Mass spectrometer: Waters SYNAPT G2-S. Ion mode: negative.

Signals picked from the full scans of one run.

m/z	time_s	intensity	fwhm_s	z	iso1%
224.938	431	5.0e2	29	-	-
503.337	431	4.9e2	5	-	-
475.267	431	4.6e2	6	-	-
857.506	431	3.1e2	8	-	-
316.947	432	2.4e3	56	-	-
540.299	432	2.2e3	5	1	32
729.308	432	4.6e2	6	-	-
608.285	432	4.4e2	3	-	-
298.942	432	3.5e2	17	-	-
571.292	432	3.5e2	7	-	-
240.911	432	3.2e2	36	-	-
656.882	432	3.1e2	7	-	-
437.215	433	2.0e3	5	1	39
501.321	433	1.2e3	7	1	32
517.316	433	1.1e3	5	-	-
378.918	433	1.1e3	44	-	-
661.320	433	9.5e2	7	1	36
146.961	433	7.9e2	56	-	-
452.181	433	5.8e2	5	-	-
232.924	433	4.9e2	22	-	-
351.219	433	3.1e2	8	-	-
588.328	433	3.1e2	9	-	-
651.240	434	8.7e2	10	-	-
527.266	434	8.1e2	5	-	-
719.229	434	7.5e2	5	-	-
597.269	434	5.2e2	10	-	-
471.242	434	4.2e2	5	-	-
552.302	434	3.8e2	14	-	-
180.973	435	1.5e3	58	-	-
452.922	435	1.1e3	50	-	-
633.327	435	3.2e2	5	-	-
527.303	435	3.0e2	9	-	-
632.253	435	2.8e2	11	-	-
585.270	436	2.4e3	5	1	28
130.966	436	1.8e3	56	-	-
653.258	436	6.7e2	5	-	-
646.329	436	5.5e2	10	-	-
713.313	436	5.4e2	4	-	-
463.289	436	4.9e2	5	-	-
209.080	436	3.6e2	32	-	-
